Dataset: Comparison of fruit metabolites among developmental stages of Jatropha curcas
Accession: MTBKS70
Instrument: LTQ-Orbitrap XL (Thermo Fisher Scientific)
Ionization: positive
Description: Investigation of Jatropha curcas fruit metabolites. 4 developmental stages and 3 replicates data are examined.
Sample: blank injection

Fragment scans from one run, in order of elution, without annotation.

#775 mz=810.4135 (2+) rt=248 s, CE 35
665.8178:114
666.5639:131
680.0328:777
681.0879:176
722.6306:172
727.6849:66
736.3882:999
737.0612:889
738.0384:61
788.0877:230
789.0582:75
793.1442:107
794.1599:73
802.0055:188
994.3355:73
1065.4384:107
1066.4667:77
1164.3806:288
1165.5623:219
1166.5712:61
1221.5739:137
1222.5791:80

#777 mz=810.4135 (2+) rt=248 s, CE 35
665.9301:94
666.6593:60
679.7921:276
680.6293:314
722.3303:70
723.1904:72
727.7083:32
736.5900:999
737.5436:230
788.0948:165
789.1053:53
793.6589:60
801.3706:57
802.0247:295
994.3524:35
1065.3680:90
1066.4048:47
1164.4604:197
1165.5038:89
1166.5037:38
1221.5571:74
1222.5234:38

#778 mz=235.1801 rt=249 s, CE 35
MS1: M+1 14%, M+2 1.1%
86.0428:999
87.0956:54
151.0631:23
166.1181:199
167.1368:17
179.1431:14
194.9614:12
217.0907:11
219.0164:13
221.0703:21

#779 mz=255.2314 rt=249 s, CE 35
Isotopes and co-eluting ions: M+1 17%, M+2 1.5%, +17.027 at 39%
83.0465:46
85.0665:28
93.0561:40
95.0711:160
97.0315:87
109.1092:167
111.1106:57
112.9613:42
121.0916:178
123.0499:165
127.1126:62
137.1204:112
141.1068:75
149.1386:150
151.1906:36
153.1089:31
163.1542:130
177.1912:41
212.9948:42
219.2057:452
225.1304:42
237.1843:999

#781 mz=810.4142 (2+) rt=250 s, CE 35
666.0865:227
679.8415:523
680.6512:408
722.3902:95
723.0512:121
727.8737:54
736.3397:999
736.9492:603
737.5542:230
788.1207:225
789.0361:47
793.0897:95
794.0656:64
801.8734:287
994.4333:62
1065.4509:110
1066.4628:63
1164.5120:290
1165.4768:180
1166.5121:49
1221.5391:118
1222.5514:75

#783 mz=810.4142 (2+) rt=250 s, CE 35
665.8018:60
666.5681:72
679.7811:244
680.5766:313
722.6938:125
727.6816:35
736.5786:999
737.4376:180
738.0575:72
788.1089:151
789.1165:49
793.1357:41
793.9411:55
801.9480:340
994.4726:38
1065.4894:84
1066.5073:58
1164.4841:168
1165.5228:123
1166.4879:40
1221.6338:80
1222.5789:39

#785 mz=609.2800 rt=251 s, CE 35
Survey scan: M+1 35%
174.1164:32
195.0883:168
196.0890:66
236.2342:92
237.2560:28
337.2459:27
349.1775:26
365.3359:91
366.2969:127
368.2520:85
369.2399:90
381.1960:25
397.2510:665
398.2706:999
436.0782:136
437.1920:125
448.2426:749
449.2554:925
577.3901:69
578.3152:318
592.2888:52
593.3122:41

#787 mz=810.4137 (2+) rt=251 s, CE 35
308.1576:32
665.8793:76
666.5267:56
680.0745:462
681.1280:83
722.6468:122
727.7738:50
736.6094:999
737.5078:222
787.8266:92
788.5433:88
793.1796:69
794.1121:28
801.7795:106
994.4348:44
1065.4788:75
1066.4219:48
1164.5074:177
1165.5629:122
1166.5803:44
1221.5693:77
1222.5702:47

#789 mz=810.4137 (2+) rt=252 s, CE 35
666.1119:183
679.8671:467
680.6607:448
722.6213:186
723.4792:63
728.1810:54
736.3151:867
737.0122:999
738.0187:105
787.7925:99
788.5906:200
793.2139:89
794.0270:54
801.8216:413
802.5675:125
994.4332:72
1065.4209:107
1066.4301:77
1164.5059:271
1165.5317:202
1221.4969:128
1222.5565:79

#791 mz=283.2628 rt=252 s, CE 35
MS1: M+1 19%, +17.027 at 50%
93.1292:51
95.0845:225
97.0773:54
107.1419:58
109.1190:169
121.0960:117
123.1317:89
149.1227:190
155.0692:30
163.0988:92
165.1320:53
169.0756:41
177.1670:58
183.0389:33
191.2331:73
224.9277:36
237.1794:21
241.1747:38
247.2572:525
255.1255:22
265.2378:999
266.9092:75

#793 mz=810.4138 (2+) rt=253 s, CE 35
308.2341:56
666.0369:229
679.7645:494
680.5949:538
722.6174:197
728.1682:50
736.3799:999
737.0530:871
737.9105:81
788.0847:241
788.9124:48
793.1296:101
793.9833:60
801.8332:230
994.3680:51
1065.4390:116
1066.4458:89
1164.5026:279
1165.4823:188
1166.5000:73
1221.5341:112
1222.5389:92

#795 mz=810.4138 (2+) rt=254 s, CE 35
665.8831:77
666.6554:62
680.0366:474
681.0526:123
722.5689:128
723.4219:35
728.1016:39
736.5710:999
737.5294:198
788.1120:169
789.0815:32
793.5521:73
801.8930:298
802.5264:59
994.3968:39
1065.4543:64
1066.5775:48
1164.4297:189
1165.4708:109
1166.4583:48
1221.5182:86
1222.5211:48

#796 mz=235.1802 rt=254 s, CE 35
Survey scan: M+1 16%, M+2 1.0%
86.0606:999
87.0898:65
151.0642:39
166.0633:212
167.2006:19
179.1980:13
194.9640:16
219.1621:16
221.1894:24

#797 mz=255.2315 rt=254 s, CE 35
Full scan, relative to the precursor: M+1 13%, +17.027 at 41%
79.1134:33
81.0689:174
85.1147:43
95.0805:156
97.1307:89
99.0731:28
109.1134:151
111.0741:50
113.1101:40
121.0572:207
123.1506:210
124.9810:28
127.0810:55
135.0918:225
137.1051:108
149.1183:185
163.1292:140
177.1404:56
212.9225:35
219.2254:504
225.1806:31
237.1436:999

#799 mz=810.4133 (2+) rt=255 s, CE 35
666.0429:227
680.0840:857
681.0777:189
722.6234:233
723.5100:60
736.3906:999
737.0345:828
738.0331:60
787.8752:159
788.5052:140
793.1627:93
794.0418:50
801.7639:270
802.4723:44
994.4907:92
1065.4510:125
1066.4531:66
1164.4862:305
1165.5210:180
1166.5406:64
1221.5682:119
1222.4746:68

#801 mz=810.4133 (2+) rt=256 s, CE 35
666.1109:213
679.8209:404
680.5103:469
681.6172:46
722.3425:80
723.2999:147
727.8024:48
736.3475:999
737.1594:910
788.0121:214
788.8856:68
793.0589:76
793.9811:66
801.9077:473
994.4240:57
1065.4077:128
1066.4733:74
1164.3965:287
1165.4321:189
1166.5818:74
1221.5466:109
1222.5630:76

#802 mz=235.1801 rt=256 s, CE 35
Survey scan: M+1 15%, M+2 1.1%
86.0509:999
87.0533:56
151.0935:40
166.1174:215
167.1558:20
219.2140:15
221.0680:21

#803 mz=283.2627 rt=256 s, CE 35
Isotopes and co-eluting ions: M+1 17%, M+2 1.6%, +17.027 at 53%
93.0557:63
95.0982:244
97.0866:72
107.0565:64
111.1114:53
121.0557:126
123.1019:93
135.1194:267
137.0375:51
151.1281:75
155.1510:51
163.1964:113
165.1932:86
169.0825:58
177.1576:67
183.1559:31
191.1146:58
224.9093:35
241.1382:57
247.2925:582
265.1876:999
267.1048:82

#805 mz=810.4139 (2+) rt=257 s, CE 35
456.2518:29
666.0927:134
679.7991:281
680.6052:316
722.6373:147
727.6796:40
736.5867:999
737.5880:191
788.0032:165
789.0758:50
792.9291:30
793.6545:53
801.4014:44
802.0206:106
994.4243:61
1065.3802:73
1066.4893:40
1164.3751:198
1165.5442:115
1166.5303:41
1221.4425:86
1222.5542:50

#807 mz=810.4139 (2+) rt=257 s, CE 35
665.8196:74
666.5966:68
679.8178:289
680.5784:283
681.4803:41
722.6569:98
736.6256:999
737.6791:200
787.6946:55
788.3381:104
789.0833:37
793.5622:86
801.8113:271
802.5366:71
994.5573:44
1065.3879:99
1066.4849:47
1164.4806:164
1165.4718:105
1166.5980:36
1221.4485:68
1222.5446:55

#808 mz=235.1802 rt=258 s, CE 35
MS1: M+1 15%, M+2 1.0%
86.0319:999
87.1191:57
151.0937:24
166.0395:221
167.1266:17
179.1285:11
194.7983:18
219.0167:12
221.0107:29

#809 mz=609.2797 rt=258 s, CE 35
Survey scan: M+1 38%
174.2222:36
195.0431:187
196.1450:64
224.2206:31
236.2072:80
237.1384:41
365.2060:94
366.2242:131
368.1311:117
369.1683:92
397.2737:796
398.2266:999
434.1642:30
435.3627:47
436.2415:109
437.2343:138
448.2645:865
449.2534:948
561.3896:36
577.3015:97
578.3311:338
592.6328:44

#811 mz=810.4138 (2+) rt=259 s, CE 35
666.0407:239
679.9129:518
680.5130:398
722.4056:108
723.2479:178
727.7774:110
736.3289:963
736.9947:999
738.0603:70
787.8293:169
788.5786:135
792.7579:58
793.5026:165
801.8060:261
994.4233:83
1065.3838:154
1066.3838:90
1164.4460:320
1165.5273:225
1166.5520:107
1221.4406:135
1222.4595:96

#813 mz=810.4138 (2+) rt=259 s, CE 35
666.0991:155
679.8134:267
680.4887:316
681.4527:43
722.5402:115
723.5431:40
736.6130:999
737.5881:201
787.8346:96
788.5344:97
793.2260:53
794.1130:42
801.7901:253
802.4152:68
994.4720:48
1065.3928:69
1066.4554:46
1164.4587:197
1165.4714:123
1166.4146:51
1221.5516:76
1222.4941:46

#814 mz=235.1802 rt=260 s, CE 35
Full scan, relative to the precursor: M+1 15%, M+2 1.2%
86.0460:999
87.0896:46
151.0132:36
166.0966:206
167.0569:19
194.9949:18
219.1788:14
221.0943:26

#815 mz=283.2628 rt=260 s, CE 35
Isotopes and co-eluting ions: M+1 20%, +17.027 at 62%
95.0431:235
109.0916:183
111.0913:44
121.0336:117
123.1643:93
125.1246:23
135.1052:221
139.1283:24
149.1807:184
151.1889:85
155.0976:40
165.1198:65
169.0928:43
177.1978:70
205.1620:20
224.9637:26
237.1764:26
241.0707:37
247.2194:559
253.3202:23
265.1444:999
267.1350:62

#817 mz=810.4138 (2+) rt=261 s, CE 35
665.8094:122
666.5693:129
679.8303:533
680.6524:496
722.6678:247
727.9391:66
736.4024:999
737.1043:989
788.0936:239
788.9913:56
793.2027:99
794.0933:77
801.4277:75
802.0725:194
994.4172:63
1065.4963:134
1066.5363:92
1164.4885:335
1165.5476:186
1166.5483:70
1221.5389:152
1222.5549:80

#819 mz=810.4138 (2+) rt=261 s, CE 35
666.1558:120
667.1791:32
679.8773:288
680.5441:245
681.5228:49
722.3979:68
723.1509:81
736.5871:999
737.5295:225
788.1034:158
789.1053:38
793.5898:49
801.4359:72
802.0667:238
994.4114:48
1065.4253:83
1066.4558:46
1164.5273:190
1165.5413:110
1166.5409:39
1221.5193:69
1222.5437:48

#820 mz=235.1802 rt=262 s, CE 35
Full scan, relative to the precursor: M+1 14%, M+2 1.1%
86.0574:999
151.0900:39
166.1176:211
167.1705:20
179.2028:11
195.1037:16
219.1965:12
221.0254:26

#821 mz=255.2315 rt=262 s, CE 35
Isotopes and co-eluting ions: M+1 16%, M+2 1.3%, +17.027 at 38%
79.0925:32
81.1068:155
85.1220:41
93.1013:43
95.0715:170
97.1041:96
99.1083:39
107.1030:49
111.0101:47
113.0911:31
121.0805:188
123.1522:163
127.0310:47
135.1550:199
141.0422:83
149.1507:171
163.1840:126
177.1632:41
212.9882:35
214.0312:30
225.1976:42
237.1413:999

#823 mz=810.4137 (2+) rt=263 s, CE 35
665.8608:141
666.5506:116
679.7844:441
680.6135:485
722.3406:113
723.1859:115
727.9399:110
736.3951:999
737.1191:956
787.8734:160
788.6325:175
793.1777:87
793.9796:44
801.9924:226
994.3852:71
1065.4485:124
1066.5465:86
1164.4762:280
1165.5583:222
1166.6492:67
1221.5487:131
1222.6753:82

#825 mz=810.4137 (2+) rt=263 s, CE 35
666.1081:184
679.8170:343
680.5001:457
681.5096:74
722.3204:115
723.2010:153
727.6569:53
736.2877:855
737.0981:999
787.7841:126
788.5092:164
793.1522:56
801.7545:412
802.4911:124
994.5074:56
1065.3883:111
1066.3926:56
1164.5404:305
1165.5079:135
1166.4856:54
1221.5688:132
1222.5640:77

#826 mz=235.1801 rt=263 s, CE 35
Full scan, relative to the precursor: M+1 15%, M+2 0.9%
86.0505:999
87.0680:65
151.1006:27
166.1147:221
167.1037:29
194.8068:18
219.1658:14
221.0996:21

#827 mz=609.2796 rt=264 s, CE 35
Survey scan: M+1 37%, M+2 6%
174.1395:36
192.2111:28
195.0857:188
196.0946:69
236.1313:82
237.1811:43
336.2566:29
365.2511:142
366.2357:120
368.2302:116
369.2866:112
397.2536:807
398.2444:999
435.3556:31
436.1418:137
437.3101:107
448.2222:896
449.1841:983
577.3868:154
578.3970:322
592.1899:46
593.2817:37

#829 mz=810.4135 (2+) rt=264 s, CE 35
666.0643:162
680.0372:765
681.0555:158
722.5804:147
723.4373:65
727.6865:91
736.4174:999
737.0391:791
738.0237:67
787.8120:138
788.6516:163
793.0212:101
793.9984:60
801.7084:178
802.4583:52
994.4280:54
1065.4642:144
1066.4270:63
1164.4688:310
1165.5527:228
1221.5159:111
1222.5659:92

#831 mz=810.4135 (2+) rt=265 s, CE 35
666.1845:149
680.0328:657
680.8562:159
681.4864:74
722.6574:208
723.5963:47
736.3876:969
737.1285:999
788.0589:256
789.1141:57
793.1651:73
793.8062:52
801.3354:57
802.0077:415
994.4033:63
1065.3921:117
1066.4819:70
1164.5206:275
1165.4929:189
1166.4435:71
1221.5759:114
1222.5382:63

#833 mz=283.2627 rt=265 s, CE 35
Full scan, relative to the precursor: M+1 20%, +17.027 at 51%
95.0509:257
97.0399:76
107.0076:69
109.1161:195
111.1257:46
121.1514:148
123.1149:94
125.1006:33
135.1011:290
149.1311:209
151.0323:80
155.0374:31
165.1642:65
169.0930:49
177.2306:65
183.2299:26
191.1913:73
225.1172:36
241.0775:48
247.2034:536
265.2106:999
266.9860:82

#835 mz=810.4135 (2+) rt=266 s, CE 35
666.0545:233
667.0157:69
680.0482:963
681.0015:162
722.5593:229
723.5007:67
728.5876:55
736.3309:999
737.0910:947
738.1064:62
788.0935:275
789.0876:52
793.1743:114
801.9810:348
994.4527:62
1065.3866:141
1066.5170:91
1164.4386:293
1165.4987:220
1166.4847:58
1221.4620:148
1222.5106:75

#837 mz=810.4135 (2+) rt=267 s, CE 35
665.8342:125
666.5126:111
680.0516:835
680.9127:139
722.6577:220
736.3693:963
737.0668:999
738.0330:64
788.1219:304
789.1333:63
793.2258:63
794.0549:93
801.7944:405
802.5483:117
994.4029:60
1065.4567:140
1066.4559:72
1164.4187:301
1165.5282:216
1166.5063:71
1221.5317:133
1222.5012:74

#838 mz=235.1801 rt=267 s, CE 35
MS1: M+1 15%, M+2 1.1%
86.0764:999
87.0431:61
151.1302:30
166.1116:205
167.1716:20
219.2683:14
221.0761:13

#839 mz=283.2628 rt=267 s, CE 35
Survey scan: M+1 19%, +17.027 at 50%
93.1014:65
95.0424:246
97.1087:63
107.0524:65
109.1480:171
111.1247:38
121.0824:105
123.0614:84
135.0939:231
137.1641:61
149.0938:194
151.0681:57
155.0978:40
163.1696:115
165.1388:59
169.0178:60
177.1089:69
191.1878:67
241.1599:44
247.2246:493
265.2172:999
267.1693:46

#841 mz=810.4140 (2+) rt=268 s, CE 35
665.8406:81
666.5503:70
680.0623:497
681.0314:112
722.6270:131
723.6296:36
728.3807:42
736.6220:999
737.5921:184
788.0621:164
789.0157:36
793.1583:48
794.0261:41
801.8901:141
994.3930:41
1065.4343:76
1066.4257:38
1164.4587:202
1165.4988:113
1166.4552:34
1221.5083:79
1222.5588:59

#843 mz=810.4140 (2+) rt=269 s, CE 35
308.2069:29
666.0720:122
666.9705:38
680.0696:498
681.0562:122
722.5958:115
723.5134:33
736.5660:999
737.5175:256
788.1110:167
789.2250:40
793.6252:62
801.8369:306
802.6360:61
994.3997:51
1065.4479:82
1066.4384:43
1164.4426:212
1165.5277:135
1166.6111:52
1221.5142:56
1222.4812:47

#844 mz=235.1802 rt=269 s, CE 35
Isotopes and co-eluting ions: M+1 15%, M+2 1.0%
86.0778:999
87.0766:53
151.1384:38
166.0567:200
167.1408:21
179.2145:11
195.0164:13
219.1607:19
221.0575:20

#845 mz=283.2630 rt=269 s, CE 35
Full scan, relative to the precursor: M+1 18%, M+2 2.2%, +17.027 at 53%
95.0546:224
97.1029:83
107.0813:44
109.0734:161
111.0124:44
123.1329:107
135.0934:250
137.1686:82
149.1769:184
151.1629:68
155.0587:29
163.1525:117
165.1874:76
169.1857:31
183.1833:26
191.2053:79
225.0791:26
237.1305:35
241.1469:53
247.2342:567
265.1558:999
267.0715:68

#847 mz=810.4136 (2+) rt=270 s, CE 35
665.7999:123
666.6061:149
679.8464:469
680.6130:461
722.6465:212
727.7283:66
736.4153:999
737.0510:862
737.9691:65
788.0988:248
789.0717:66
793.0482:98
793.9365:82
801.9253:198
994.4365:51
1065.4829:138
1066.4778:89
1164.4651:305
1165.5022:191
1166.5076:63
1221.5099:130
1222.5146:83

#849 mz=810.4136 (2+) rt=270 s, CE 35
665.8989:89
666.5576:113
679.8010:379
680.5112:429
681.5633:61
722.6382:193
727.9666:59
736.3981:999
737.0584:870
738.0585:89
788.1382:281
789.1202:64
793.1874:92
801.7421:356
802.5147:131
994.4924:72
1065.5845:95
1066.4573:72
1164.4319:265
1165.5371:187
1221.4630:121
1222.6099:74

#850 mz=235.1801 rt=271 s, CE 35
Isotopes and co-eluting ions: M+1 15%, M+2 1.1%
86.0721:999
87.0641:56
151.0538:34
166.0616:203
167.0767:22
194.8574:13
217.1374:11
219.2158:15
221.0781:19

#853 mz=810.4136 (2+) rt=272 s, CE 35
666.0720:198
667.0852:61
679.5689:87
680.2128:737
681.3492:62
722.4151:130
723.1157:107
727.5963:56
736.3493:999
736.9638:609
737.5782:325
788.0067:229
793.1388:84
801.8587:292
994.3502:55
1065.4747:154
1066.5386:68
1164.5018:309
1165.5037:162
1166.5452:53
1221.4897:104
1222.5225:61

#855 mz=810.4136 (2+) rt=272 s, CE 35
666.0866:140
679.8129:229
680.6085:322
722.3360:65
723.1032:55
727.6884:32
736.6044:999
737.6252:189
788.0831:130
789.1398:34
793.1636:45
794.0452:32
801.8226:246
802.5332:68
994.3743:29
1065.4778:83
1066.4753:52
1164.4728:172
1165.4812:111
1166.5156:55
1221.5243:71
1222.6162:46

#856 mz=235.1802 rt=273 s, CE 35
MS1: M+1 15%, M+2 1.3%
86.0520:999
151.1289:30
166.0936:210
167.1763:20
195.0136:14
221.1115:18

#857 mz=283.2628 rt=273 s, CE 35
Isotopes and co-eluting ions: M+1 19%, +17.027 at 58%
93.1133:50
95.0860:210
97.0972:69
99.0414:21
107.0682:56
109.0472:159
121.1275:138
123.1392:76
135.1234:185
149.1162:160
155.0530:28
163.0775:87
165.0882:84
169.0796:49
183.2203:26
191.2251:60
223.1366:24
225.2072:27
241.0699:40
247.2325:540
265.1387:999
267.1885:52

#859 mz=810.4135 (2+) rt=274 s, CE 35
308.2380:32
666.1912:116
667.1185:33
679.8812:305
680.6432:281
722.4089:86
723.1664:77
727.7230:40
736.5846:999
737.5845:175
788.0082:133
788.7156:60
793.5264:40
801.8442:122
994.5031:32
1065.4761:78
1066.5234:46
1164.4883:200
1165.5569:105
1166.5079:46
1221.5049:92
1222.5393:48

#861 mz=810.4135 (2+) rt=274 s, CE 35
666.0702:130
667.0322:30
679.7914:268
680.5345:297
681.4293:41
722.6043:106
723.4911:32
727.7911:31
736.5969:999
737.3986:168
738.0529:66
788.1665:157
793.6895:54
801.7830:260
802.5549:81
1065.4047:84
1066.4877:42
1164.4769:201
1165.5128:110
1166.5370:35
1221.5333:70
1222.5375:52

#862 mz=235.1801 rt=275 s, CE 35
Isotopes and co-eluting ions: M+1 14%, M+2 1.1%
86.0567:999
87.0316:59
151.1173:34
166.0552:210
167.1454:21
195.0087:21
219.1396:16
221.0475:25

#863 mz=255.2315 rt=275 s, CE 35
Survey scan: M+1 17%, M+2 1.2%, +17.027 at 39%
79.0812:30
81.0828:178
85.0976:36
93.0629:40
95.1069:156
97.1156:89
99.1001:38
107.1330:41
109.0688:151
113.0935:34
121.0901:139
123.0547:174
127.1391:55
135.1721:199
137.1292:95
141.1209:69
149.1835:138
163.2071:101
177.1133:43
213.0529:41
219.1749:444
237.1950:999

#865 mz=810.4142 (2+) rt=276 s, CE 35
665.8773:71
666.5526:58
680.1230:487
681.1428:84
722.6413:128
727.6468:37
736.5867:999
737.4062:136
738.0452:38
787.8402:91
788.5718:89
793.2150:49
794.0159:29
801.7016:131
994.3920:35
1065.4309:77
1066.5374:49
1164.4567:161
1165.5151:118
1166.5114:38
1221.5626:79
1222.6035:48

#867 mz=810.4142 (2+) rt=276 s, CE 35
308.1608:29
666.1922:106
667.0880:35
679.8024:246
680.5822:260
681.4636:34
722.6595:115
723.6301:34
736.6234:999
737.5603:175
787.8287:78
788.6203:114
793.5283:67
801.7654:241
802.4959:74
994.4316:48
1065.4608:85
1066.4607:35
1164.4287:177
1165.5275:101
1221.5151:73
1222.6276:51

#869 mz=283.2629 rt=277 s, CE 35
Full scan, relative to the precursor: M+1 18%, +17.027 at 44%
95.1205:230
97.0256:81
109.0746:186
111.1329:47
123.0584:81
125.1057:30
135.1031:274
137.1057:57
149.1953:206
151.1129:69
155.0275:37
163.1354:107
165.1841:60
169.1145:58
177.0890:64
191.1961:72
224.9770:39
241.0155:46
247.2332:576
255.0290:28
265.1885:999
267.0112:69

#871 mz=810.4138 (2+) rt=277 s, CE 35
666.0555:212
666.9928:64
679.8506:480
680.4713:519
681.4250:57
722.3647:120
723.0931:146
736.3185:999
737.0878:940
737.9221:72
788.1398:250
789.0029:75
793.1951:89
794.0176:67
801.8983:281
1065.3561:145
1066.5026:76
1164.4800:285
1165.5259:209
1166.5298:66
1221.5282:151
1222.5061:102

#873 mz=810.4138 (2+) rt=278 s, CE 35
456.2681:32
666.1431:133
680.0496:470
681.0821:110
722.6054:132
723.5743:39
727.8024:34
736.5829:999
737.5776:253
788.0743:149
788.9647:45
793.2394:56
801.7889:263
802.5432:79
994.4057:43
1065.4392:74
1066.4924:49
1164.5027:227
1165.5234:113
1166.4783:51
1221.4482:85
1222.5095:48

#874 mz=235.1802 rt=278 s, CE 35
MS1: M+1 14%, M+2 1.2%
86.0623:999
87.0730:62
151.1164:26
166.0939:201
167.2013:16
195.0592:18
219.0773:17
221.1355:18

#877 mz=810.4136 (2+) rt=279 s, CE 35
666.1214:114
667.1691:25
680.0322:471
680.9428:103
722.6088:128
723.6065:29
728.1553:25
736.6216:999
737.5657:167
788.0236:150
788.9285:33
793.2188:64
801.8004:142
802.6265:34
994.4122:38
1065.4028:73
1066.4840:57
1164.4635:207
1165.5254:121
1166.5710:36
1221.5566:82
1222.5129:43
